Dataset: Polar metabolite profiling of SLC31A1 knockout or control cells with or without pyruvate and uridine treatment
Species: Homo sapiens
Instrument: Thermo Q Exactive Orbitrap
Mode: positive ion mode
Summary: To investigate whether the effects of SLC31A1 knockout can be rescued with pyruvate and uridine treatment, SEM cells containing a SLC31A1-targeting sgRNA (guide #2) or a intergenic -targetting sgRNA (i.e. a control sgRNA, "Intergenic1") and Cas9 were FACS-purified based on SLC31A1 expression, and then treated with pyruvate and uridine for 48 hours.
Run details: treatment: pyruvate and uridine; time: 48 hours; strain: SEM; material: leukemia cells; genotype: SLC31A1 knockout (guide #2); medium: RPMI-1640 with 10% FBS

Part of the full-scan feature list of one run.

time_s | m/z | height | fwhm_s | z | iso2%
685 | 82.014 | 8.0e4 | 17 | - | -
685 | 460.077 | 7.6e4 | 12 | - | -
685 | 200.040 | 7.5e4 | 14 | - | -
685 | 988.108 | 6.3e4 | 28 | - | -
685 | 823.424 | 6.1e4 | 20 | 3 | -
685 | 194.030 | 5.7e4 | 12 | - | -
685 | 141.051 | 5.5e4 | 15 | - | -
685 | 422.091 | 5.2e4 | 57 | - | -
685 | 207.061 | 5.0e4 | 18 | - | -
685 | 156.990 | 4.6e4 | 14 | - | -
685 | 257.006 | 4.0e4 | 17 | - | -
685 | 171.185 | 3.7e4 | 147 | - | -
685 | 229.034 | 3.7e4 | 9 | - | -
685 | 830.338 | 3.5e4 | 15 | - | -
685 | 153.998 | 3.4e4 | 8 | - | -
685 | 150.055 | 3.4e4 | 109 | - | -
685 | 906.003 | 3.2e4 | 11 | - | -
685 | 225.039 | 3.1e4 | 9 | - | -
685 | 290.268 | 2.9e4 | 44 | - | -
687 | 213.035 | 1.5e5 | 12 | - | -
687 | 618.069 | 1.3e5 | 31 | - | -
687 | 254.062 | 1.2e5 | 12 | - | -
687 | 315.067 | 1.1e5 | 14 | - | -
687 | 199.108 | 6.6e4 | 74 | - | -
687 | 211.019 | 6.0e4 | 20 | - | -
687 | 486.125 | 5.7e4 | 20 | - | -
687 | 270.002 | 3.2e4 | 8 | - | -
688 | 706.077 | 1.3e5 | 34 | - | -
688 | 348.055 | 6.5e4 | 25 | - | -
688 | 706.507 | 6.3e4 | 52 | - | -
688 | 255.009 | 5.9e4 | 20 | - | -
688 | 196.025 | 5.0e4 | 11 | - | -
688 | 289.066 | 4.2e4 | 11 | - | -
690 | 359.058 | 1.2e5 | 55 | - | -
690 | 174.998 | 9.3e4 | 20 | - | -
690 | 434.090 | 6.4e4 | 83 | - | -
690 | 238.049 | 5.2e4 | 11 | - | -
690 | 987.907 | 4.8e4 | 29 | - | -
690 | 286.055 | 4.6e4 | 37 | - | -
690 | 299.038 | 3.8e4 | 8 | - | -
690 | 193.008 | 3.7e4 | 18 | - | -
690 | 252.029 | 3.6e4 | 14 | - | -
690 | 264.053 | 3.0e4 | 9 | - | -
690 | 554.132 | 3.0e4 | 25 | - | -
690 | 382.133 | 2.9e4 | 14 | - | -
691 | 428.082 | 4.0e5 | 20 | 1 | -
691 | 410.072 | 1.7e5 | 34 | - | -
691 | 590.087 | 9.1e4 | 14 | - | -
693 | 203.150 | 3.5e5 | 17 | 1 | -
693 | 190.119 | 1.3e5 | 52 | - | -
693 | 427.085 | 1.2e5 | 17 | - | -
693 | 490.139 | 1.0e5 | 35 | - | -
693 | 117.113 | 6.9e4 | 20 | - | -
693 | 388.047 | 6.0e4 | 15 | - | -
693 | 404.116 | 5.9e4 | 15 | - | -
693 | 433.038 | 5.8e4 | 18 | - | -
693 | 207.109 | 5.3e4 | 18 | - | -
693 | 540.101 | 3.8e4 | 9 | - | -
693 | 279.091 | 3.1e4 | 44 | - | -
694 | 376.085 | 1.4e5 | 21 | - | -
694 | 495.095 | 8.6e4 | 14 | - | -
694 | 220.092 | 8.0e4 | 11 | - | -
694 | 616.157 | 4.6e4 | 12 | - | -
694 | 409.076 | 4.5e4 | 44 | - | -
694 | 259.092 | 4.4e4 | 18 | - | -
694 | 557.125 | 3.5e4 | 8 | - | -
694 | 500.124 | 3.2e4 | 18 | - | -
694 | 429.062 | 2.9e4 | 15 | - | -
696 | 613.154 | 2.4e5 | 15 | 1 | 12
696 | 249.108 | 2.2e5 | 6 | - | -
696 | 830.420 | 5.2e4 | 25 | 3 | -
696 | 131.053 | 3.5e4 | 12 | - | -
697 | 619.162 | 2.6e5 | 12 | 1 | -
697 | 454.096 | 1.4e5 | 14 | - | -
697 | 746.095 | 9.0e4 | 15 | - | -
697 | 349.074 | 7.3e4 | 150 | - | -
697 | 343.065 | 7.0e4 | 17 | - | -
697 | 630.147 | 3.8e4 | 12 | - | -
697 | 572.143 | 3.7e4 | 21 | - | -
697 | 425.082 | 3.3e4 | 6 | - | -
699 | 409.096 | 2.3e5 | 54 | - | -
699 | 475.082 | 4.4e4 | 28 | - | -
699 | 399.053 | 4.0e4 | 14 | - | -
699 | 274.055 | 3.7e4 | 12 | - | -
699 | 482.113 | 3.3e4 | 84 | - | -
699 | 520.041 | 3.2e4 | 9 | - | -
700 | 263.087 | 2.8e5 | 17 | - | -
700 | 411.112 | 2.7e5 | 21 | 1 | -
700 | 245.076 | 1.2e5 | 15 | - | -
700 | 183.029 | 9.9e4 | 18 | - | -
700 | 142.938 | 5.2e4 | 11 | - | -
700 | 332.974 | 3.8e4 | 17 | - | -
702 | 312.092 | 2.5e5 | 17 | - | -
702 | 249.071 | 1.7e5 | 14 | - | -
702 | 340.122 | 1.2e5 | 15 | - | -
702 | 277.055 | 9.5e4 | 15 | - | -
702 | 389.031 | 8.8e4 | 31 | - | -
702 | 830.670 | 6.9e4 | 20 | - | -
702 | 445.096 | 6.7e4 | 95 | - | -
702 | 302.050 | 6.0e4 | 32 | - | -
